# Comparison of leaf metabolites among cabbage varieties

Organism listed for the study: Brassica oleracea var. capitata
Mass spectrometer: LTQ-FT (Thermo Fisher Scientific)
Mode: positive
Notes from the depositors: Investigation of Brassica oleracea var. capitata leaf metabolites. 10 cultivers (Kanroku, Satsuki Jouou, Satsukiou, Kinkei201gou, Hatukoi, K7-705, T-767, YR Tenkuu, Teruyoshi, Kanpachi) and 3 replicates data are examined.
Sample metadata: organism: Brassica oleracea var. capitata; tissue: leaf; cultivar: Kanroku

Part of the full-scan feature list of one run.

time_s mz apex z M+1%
2193 504.259 1.1e5 1 42
2194 639.258 1.6e5 1 55
2197 380.032 1.7e5 - -
2197 294.111 6.7e4 - -
2199 253.084 1.8e6 1 12
2199 253.089 2.4e5 - -
2201 253.086 7.5e6 1 17
2201 505.164 1.7e6 1 40
2201 253.082 1.2e6 1 17
2201 254.085 1.8e5 1 21
2201 294.112 1.1e5 - -
2201 861.359 8.2e4 1 47
2201 378.039 5.4e4 1 24
2202 505.157 1.3e5 - -
2202 1102.699 1.1e5 - -
2206 726.359 1.7e5 1 35
2206 378.031 1.0e5 - -
2207 235.180 4.0e5 1 20
2216 518.323 8.0e4 1 23
2219 235.180 4.5e5 1 23
2231 235.180 4.5e5 1 22
2236 380.032 1.8e5 1 20
2238 469.353 6.5e4 - -
2243 378.040 5.5e4 - -
2249 235.180 4.4e5 1 24
2252 380.032 1.9e5 - -
2252 518.324 1.3e5 1 19
2254 253.086 8.6e4 1 18
2264 235.180 4.8e5 - -
2275 540.612 1.3e5 - -
2277 378.035 5.9e5 - -
2279 235.180 4.6e5 1 23
2281 469.353 7.4e4 - -
2285 380.032 1.8e5 1 19
2285 376.043 5.6e4 - -
2292 810.399 5.5e4 - -
2295 235.180 4.9e5 1 21
2301 380.032 1.8e5 - -
2304 236.184 1.1e5 - -
2306 1101.696 1.6e5 - -
2306 379.038 9.0e4 - -
2330 236.184 9.9e4 - -
2332 380.032 1.8e5 - -
2336 236.184 1.1e5 - -
2350 664.491 7.7e4 - -
2352 469.353 5.9e4 - -
2354 235.180 4.7e5 1 22
2356 520.339 6.2e4 1 27
2359 236.184 1.0e5 - -
2368 378.035 5.8e5 - -
2370 380.032 1.8e5 1 18
2370 1119.726 1.5e5 - -
2370 376.043 5.8e4 - -
2379 235.180 5.1e5 - -
2383 379.038 9.5e4 - -
2394 235.180 4.8e5 - -
2396 378.035 6.0e5 - -
2396 520.339 9.9e4 1 30
2407 469.353 6.1e4 - -
2409 236.184 1.1e5 - -
2412 378.035 6.2e5 - -
2412 380.032 1.9e5 1 20
2412 377.041 1.2e5 - -
2423 235.180 4.9e5 - -
2423 540.946 9.1e4 - -
2426 416.214 7.6e4 1 13
2428 376.306 6.3e4 - -
2430 432.238 6.8e5 1 22
2430 846.443 2.3e5 1 64
2430 415.208 1.1e5 - -
2430 415.200 7.8e4 1 19
2430 867.372 5.4e4 1 47
2431 415.211 6.3e5 1 17
2431 532.290 1.9e5 1 30
2431 790.243 1.7e5 1 48
2431 1023.485 1.2e5 1 67
2431 649.385 8.1e4 1 44
2435 380.032 1.7e5 1 22
2447 338.341 5.8e4 - -
2449 380.032 1.8e5 - -
2450 378.035 6.1e5 - -
2461 235.180 5.1e5 - -
2465 469.353 5.7e4 - -
2472 235.180 5.1e5 - -
2474 378.035 6.1e5 - -
2475 454.292 1.2e5 1 28
2480 377.041 1.2e5 - -
2488 236.184 1.2e5 - -
2489 378.035 6.2e5 - -
2497 235.180 4.9e5 - -
2497 380.032 1.9e5 - -
2497 469.353 5.5e4 - -
2502 338.341 6.4e4 - -
2509 496.340 1.5e5 1 30
2509 236.184 1.1e5 - -
2516 378.035 6.4e5 - -
2528 378.035 6.5e5 - -
2536 377.041 1.2e5 - -
2537 235.180 5.3e5 - -
2537 380.032 2.1e5 - -
